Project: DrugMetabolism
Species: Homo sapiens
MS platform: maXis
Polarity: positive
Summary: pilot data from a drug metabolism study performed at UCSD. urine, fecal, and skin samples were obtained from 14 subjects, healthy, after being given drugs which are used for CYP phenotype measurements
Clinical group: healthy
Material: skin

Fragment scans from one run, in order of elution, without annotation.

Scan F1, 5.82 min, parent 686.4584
686.4501 100
683.9721 8
133.0834 7
684.4745 6
177.1112 6
89.0552 4
221.1380 3
199.1249 2
243.1514 2
155.0982 2
265.1651 2
675.4621 1
117.0876 1
341.3400 1
675.9648 1
166.0885 1
87.0392 1
653.4433 1
85.0962 1
124.0765 1
232.1280 1
188.1030 1
653.9456 1
134.0875 1
295.0085 1
254.1433 1
210.1160 1
144.0754 1
102.0646 1
309.1908 1
287.1782 1
146.0923 1
560.3441 1
178.1153 1
654.4485 1
175.0939 1

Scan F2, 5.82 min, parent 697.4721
133.0832 100
89.0551 77
177.1107 76
697.4733 46
188.1028 38
232.1293 31
254.1414 30
210.1166 28
144.0744 28
117.0890 23
221.1376 23
166.0883 22
341.3428 22
336.2600 21
358.2722 20
694.4359 20
276.1581 19
694.9365 19
85.0967 19
265.1653 16
314.2412 14
571.8320 14
199.1261 13
243.1511 13
538.3241 13
124.0777 12
571.3348 11
664.4690 11
380.2834 11
283.2669 11
385.3686 10
695.4354 10
333.1920 10
87.0400 9
155.0973 9
377.2119 9

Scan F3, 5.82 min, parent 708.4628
708.4634 100
133.0820 9
705.9784 8
706.4847 7
675.4605 7
89.0551 5
675.9647 5
177.1107 5
144.0757 3
232.1298 3
188.1020 2
254.1440 2
221.1372 2
676.4619 2
166.0882 2
210.1150 2
358.2702 2
283.2633 2
276.1591 2
705.4542 1
253.2875 1
265.1664 1
697.4639 1
298.1728 1
85.0968 1
337.3139 1
336.2614 1
377.2160 1
341.3444 1
421.2419 1
117.0864 1
134.0884 1

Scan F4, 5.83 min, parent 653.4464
133.0836 100
89.0557 90
177.1109 56
188.1022 51
166.0887 47
210.1163 43
653.4463 42
144.0753 41
232.1300 39
254.1433 36
527.3063 29
221.1389 26
276.1564 24
377.2142 21
336.2579 21
358.2694 21
341.3424 17
421.2425 16
85.0972 16
298.1694 15
380.2844 13
527.8112 13
314.2458 12
385.3698 12
117.0877 11
358.7718 10
333.1891 10

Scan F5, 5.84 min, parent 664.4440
664.4374 100
133.0835 7
177.1106 6
661.9593 6
89.0555 5
662.4635 5
221.1388 4
199.1245 2
265.1673 2
631.4346 2
243.1525 2
155.0978 1
653.4451 1
117.0883 1
188.1023 1
144.0741 1
538.3292 1
166.0879 1
102.0635 1
210.1173 1
254.1428 1
124.0781 1
385.3676 1
653.9446 1
341.3394 1
631.9377 1
146.0907 1
253.2929 1
134.0849 1
175.0962 1
309.1904 1
505.2956 1
358.2733 1

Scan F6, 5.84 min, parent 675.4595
133.0835 100
672.4746 80
177.1114 77
89.0564 52
673.4827 40
188.1020 40
675.4565 37
221.1379 32
144.0749 24
265.1653 20
672.4212 19
210.1152 19
166.0895 18
671.4719 18
117.0863 17
232.1293 17
341.3408 17
336.2583 16
276.1566 15
672.9283 14
549.3173 13
199.1250 13
254.1426 12
377.2127 12
243.1492 12
380.2892 11
642.9540 10
87.0371 9
314.2445 9
233.1747 9
358.2686 9
336.7591 9
385.3708 8
155.0964 8
175.1315 8
115.0716 8

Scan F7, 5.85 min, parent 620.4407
177.1109 100
133.0837 95
89.0554 74
221.1379 59
199.1251 43
155.0973 32
243.1518 27
265.1649 21
124.0780 16
146.0925 12
617.9329 12
102.0646 11
494.3024 10
85.0971 10
178.1144 8
117.0877 8
175.0957 8
168.1061 8
341.3427 8
87.0399 8
618.4336 7
309.1916 6
287.1782 6
99.1125 5
131.0679 5
253.2902 5
80.0503 5
385.3692 5
353.2178 5
97.0975 5
113.1298 5
540.0084 5
494.8030 5
134.0867 5
325.2669 4
222.1410 4

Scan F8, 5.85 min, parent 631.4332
89.0556 100
133.0833 99
177.1118 72
188.1027 68
166.0889 63
144.0746 53
210.1157 47
232.1285 46
631.4337 39
254.1424 34
505.2943 28
221.1393 28
336.2573 27
358.2715 25
377.2135 24
85.0964 20
276.1557 19
341.3417 19
505.7954 17
314.2450 16
421.2421 15
265.1653 15
199.1251 14
333.1889 14
117.0863 12
380.2822 12
358.7711 11
336.7610 11
629.4516 11
613.3401 10
298.1699 9
87.0395 9
113.1295 9
127.1455 9

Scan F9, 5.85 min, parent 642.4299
642.4244 100
133.0832 8
177.1115 6
89.0553 6
639.9466 5
640.4479 4
221.1372 3
155.0973 2
199.1267 2
265.1644 2
243.1517 2
166.0889 2
631.4359 1
609.4167 1
146.0928 1
210.1165 1
254.1413 1
188.1023 1
124.0774 1
631.9320 1
85.0967 1
309.1903 1
341.3427 1
175.0947 1
298.1682 1
483.2762 1
168.1049 1
516.3123 1
276.1590 1
99.1128 1
117.0886 1
178.1134 1
232.1293 1
609.9244 1
516.8135 1
87.0397 1

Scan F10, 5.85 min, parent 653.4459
133.0831 100
177.1112 89
89.0553 83
166.0884 47
232.1297 38
188.1014 37
221.1391 31
650.4098 31
144.0759 29
653.4427 29
358.2716 24
527.3030 24
210.1172 23
254.1475 23
155.0969 21
336.2560 20
265.1645 18
341.3465 18
620.4426 17
199.1239 16
650.9138 16
377.2130 15
117.0873 14
99.1124 14
243.1541 13
309.1900 13
87.0410 13
175.0947 12
85.0973 12
385.3673 12
168.1064 11
283.2646 11
649.9006 10
97.0987 10
276.1576 10
342.3473 10

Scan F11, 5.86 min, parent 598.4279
133.0834 100
177.1112 99
89.0555 70
221.1381 54
199.1249 40
155.0977 39
243.1514 29
265.1654 18
124.0778 14
146.0917 12
102.0643 10
85.0967 10
472.2870 10
117.0883 9
87.0396 8
596.4232 8
472.7896 7
341.3425 7
595.9195 7
168.1059 7
178.1134 7
134.0871 6
131.0668 6
385.3683 5
309.1873 5
164.1026 5
97.0975 5
175.0948 5
80.0495 4
99.1122 4
127.1454 4
253.2897 4

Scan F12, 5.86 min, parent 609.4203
133.0835 100
89.0553 94
188.1029 71
166.0887 61
177.1104 54
144.0746 46
210.1167 46
232.1285 46
483.2806 36
609.4210 33
254.1423 32
314.2450 25
221.1377 23
276.1575 23
336.2585 20
377.2126 19
421.2423 17
85.0967 16
358.2721 14
483.7846 14
380.2844 14
333.1841 12
265.1645 12
341.3437 11
97.0974 11
117.0878 11
298.1734 11
199.1239 11
385.3673 10
111.1132 9

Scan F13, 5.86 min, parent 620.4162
620.4108 100
133.0837 8
177.1108 7
89.0555 6
617.9345 4
221.1376 4
618.4329 3
155.0977 3
540.0093 2
199.1239 2
243.1516 2
265.1633 2
609.4191 1
587.4088 1
210.1169 1
232.1281 1
587.9115 1
609.9183 1
477.9885 1
134.0869 1
341.3424 1
146.0926 1
124.0779 1
558.0150 1
87.0394 1
166.0881 1
117.0881 1
102.0640 1
276.1556 1
188.1019 1
144.0732 1
97.0969 1
494.3030 1
175.0961 1
254.1432 1
85.0959 1

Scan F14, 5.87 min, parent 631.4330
133.0831 100
89.0555 83
177.1111 56
628.4473 52
631.4410 34
210.1159 31
628.3953 31
188.1033 27
232.1291 27
144.0762 27
254.1421 22
199.1229 22
629.4454 21
221.1385 21
629.4882 20
358.2709 20
166.0881 20
276.1552 16
155.0975 15
341.3424 15
628.9014 14
243.1535 14
85.0985 13
117.0884 13
265.1661 13
598.9332 13
598.4322 11
377.2171 11
627.8951 10
627.4523 10
309.1939 9
87.0408 9
613.3395 8
505.2941 8
111.1137 8
472.2904 8

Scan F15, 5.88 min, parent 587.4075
133.0836 100
89.0557 79
177.1106 61
188.1021 52
166.0887 48
144.0745 45
210.1160 42
232.1294 39
254.1423 34
461.2663 31
587.4097 27
221.1387 23
336.2589 20
85.0968 18
377.2160 17
358.2715 15
117.0894 15
276.1567 14
314.2444 14
461.7659 12
421.2408 12
97.0981 12
336.7593 11
569.3147 11
585.4305 11
333.1870 11
199.1244 10
113.1289 10
385.3680 9
584.3682 9
134.0857 8
155.0969 8
298.1697 8
83.0808 8

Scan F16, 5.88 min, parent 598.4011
598.3984 100
133.0836 8
89.0554 6
177.1113 5
221.1397 3
595.9211 3
596.4226 3
155.0972 3
199.1261 2
166.0885 2
587.9038 2
587.4113 2
124.0779 1
243.1517 1
188.1048 1
85.0962 1
144.0751 1
565.3968 1
210.1180 1
461.2657 1
423.3668 1
232.1285 1
265.1651 1
341.3423 1
117.0885 1
566.3951 1
439.2540 1
565.9030 1
472.2905 1
146.0931 1
97.0972 1
588.4076 1

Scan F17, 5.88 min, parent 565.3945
133.0835 100
89.0558 92
166.0885 78
144.0750 60
188.1027 56
210.1157 51
177.1109 49
232.1293 43
439.2543 38
254.1414 28
565.3954 25
276.1551 23
221.1388 20
377.2121 16
85.0969 16
336.2572 15
358.2692 14
421.2434 12
439.7534 12
97.0973 11
314.2429 11
380.2831 10
333.1875 10
341.3408 10
117.0870 9
99.1126 9
525.2888 9
336.7608 9
563.4241 8
314.7452 8

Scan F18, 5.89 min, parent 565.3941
89.0553 100
133.0833 82
166.0883 72
188.1026 71
177.1106 58
210.1156 51
144.0753 50
232.1300 38
254.1430 33
439.2523 26
565.3942 20
221.1383 19
336.2575 18
377.2163 18
421.2425 17
85.0967 17
99.1123 16
439.7553 16
97.0969 16
276.1545 13
117.0878 11
358.2701 11
333.1876 10
314.2487 10
134.0868 9
83.0826 9
385.3695 8
292.2321 8
199.1264 8
113.1290 7
336.7602 7
289.1586 7

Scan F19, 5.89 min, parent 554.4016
133.0841 100
177.1108 92
89.0553 81
221.1383 39
199.1246 38
155.0981 34
124.0778 22
102.0634 20
265.1650 13
243.1513 12
85.0960 11
146.0924 11
87.0394 10
551.6324 9
134.0873 8
428.2644 8
80.0496 8
127.1450 7
168.1036 7
543.3790 6
117.0876 6
178.1144 6
341.3412 6
131.0671 5
97.0974 4
551.8951 4
552.4040 4

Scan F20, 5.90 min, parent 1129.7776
1129.7770 100
1125.8247 3
1126.8229 1
1065.7729 1

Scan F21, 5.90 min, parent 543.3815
89.0555 100
133.0834 89
166.0888 75
188.1024 74
210.1157 61
144.0749 51
417.2416 46
177.1113 45
232.1291 37
221.1382 31
543.3832 31
254.1415 30
276.1562 22
377.2147 17
417.7424 17
541.4069 15
85.0968 15
314.2443 13
525.2879 11
99.1131 11
421.2413 11
336.2583 11
199.1258 10
341.3420 10
97.0982 10
155.0965 10
117.0884 9
265.1633 9
111.1136 8
297.3137 8
141.1612 8
358.7737 7
333.1866 7
113.1290 7

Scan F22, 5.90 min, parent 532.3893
133.0837 100
89.0556 73
177.1109 69
155.0974 32
221.1386 31
199.1244 27
124.0782 22
102.0638 15
146.0908 13
85.0975 11
243.1512 11
265.1648 10
117.0881 8
80.0498 8
87.0398 8
134.0867 7
406.2494 7
168.1051 5
164.1033 5
178.1161 5
341.3416 5

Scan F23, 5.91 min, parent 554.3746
554.3719 100
133.0831 11
89.0552 8
177.1122 5
221.1374 4
551.6324 4
155.0985 4
277.2154 3
295.2284 3
199.1243 3
124.0771 1
552.6348 1
243.1528 1
417.2399 1
166.0896 1
521.3660 1
102.0644 1
85.0979 1
551.8922 1
144.0736 1
552.3913 1
543.3809 1
210.1172 1
99.1133 1
265.1641 1
87.0409 1
254.1406 1
179.1395 1
543.8854 1
113.1296 1
296.2323 1
80.0486 1
146.0935 1
188.1032 1
109.0971 1
134.0869 1

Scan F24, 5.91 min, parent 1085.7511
1085.7516 100
1081.8026 3
1082.8014 1
1021.7469 1
1083.7990 1

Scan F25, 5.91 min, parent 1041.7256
1041.7264 100
1037.7726 2
1038.7767 1

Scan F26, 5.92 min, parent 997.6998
997.7005 100
993.7485 3
994.7516 1

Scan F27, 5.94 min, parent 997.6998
997.7000 100
993.7463 2
994.7532 1

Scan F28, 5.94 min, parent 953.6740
953.6741 100
949.7237 2
950.7259 1

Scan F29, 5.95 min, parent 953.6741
953.6740 100
949.7208 2
950.7249 1
949.6521 1

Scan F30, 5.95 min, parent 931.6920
931.6917 100
133.0833 61
177.1110 42
89.0554 35
341.3422 18
385.3681 18
221.1386 16
265.1653 11
309.1899 8
117.0880 7
175.0952 7
342.3479 6
353.2190 6
253.2899 6
397.2451 5
297.3146 5
161.1166 5
679.4066 5
441.2699 4
386.3724 4
485.2929 4
131.0672 4
178.1138 4
219.1231 4
87.0392 3
134.0865 3
529.3238 3
327.2023 3
127.1458 3
155.1785 3
169.1931 3
97.0976 3

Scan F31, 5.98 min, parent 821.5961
821.5964 100
817.6418 1

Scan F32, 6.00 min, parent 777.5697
777.5699 100
773.6227 1

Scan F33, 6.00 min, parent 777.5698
777.5699 100
773.6199 1

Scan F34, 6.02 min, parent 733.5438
733.5440 100

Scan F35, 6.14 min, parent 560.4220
117.0890 100
557.4379 91
115.1084 53
175.1322 52
558.4417 44
173.1523 34
503.3274 29
233.1751 20
291.2185 19
101.0929 11
99.0767 11
447.2642 10
176.1333 9
116.1111 9
309.2822 9
115.0717 8
363.1695 8
542.4675 6
391.2079 6
309.2315 6
166.1282 5
174.1508 5
383.3306 5
504.3343 5
137.1064 5
251.0482 5
231.1967 4
448.2704 4
503.2836 4
188.0996 4

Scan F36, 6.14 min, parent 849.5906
849.5934 100
227.2005 44
847.6100 10
845.5947 7
133.0836 5
846.6025 5
847.5527 4
199.1698 3
553.4308 3
429.3774 3
89.0551 3
325.2695 2
359.2830 2
117.0881 2
227.2393 2
430.3754 2

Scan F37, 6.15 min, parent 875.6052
875.6061 100
873.6599 8
871.6479 2
872.6473 2
429.3731 2
227.2009 1
873.5787 1
133.0838 1
430.3806 1
228.2030 1
874.0986 1

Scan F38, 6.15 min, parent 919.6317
919.6316 100
917.6851 6
915.6788 2
916.6788 2
227.2017 2
228.2043 1
719.4718 1

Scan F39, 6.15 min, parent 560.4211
117.0871 100
557.4409 60
175.1312 56
173.1523 47
115.1088 44
558.4442 38
233.1746 30
115.0742 21
291.2160 15
503.3287 14
118.0907 12
99.0754 11
560.4294 9
176.1328 8
349.2503 8
309.2792 8
234.1762 7
101.0918 7
174.1404 6
173.1201 6
203.1613 6
260.2348 6
116.1146 6
541.4102 6
251.1865 6
407.3018 6
383.3303 5
264.2690 5
447.2709 5
285.1880 5
397.3543 5
229.1526 5
540.4865 4
203.1057 4
231.1948 4
504.3353 4

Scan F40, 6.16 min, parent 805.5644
805.5638 100
227.2004 18
803.5814 10
801.5686 4
802.5695 4
802.6144 2
325.2728 2
228.2040 1
89.0552 1
87.0398 1
117.0855 1
801.5115 1
175.1341 1
389.2870 1
509.3958 1
133.0864 1
327.2032 1
177.1135 1
255.2393 1
161.0798 1
99.0789 1
510.4009 1
115.0733 1
624.5766 1
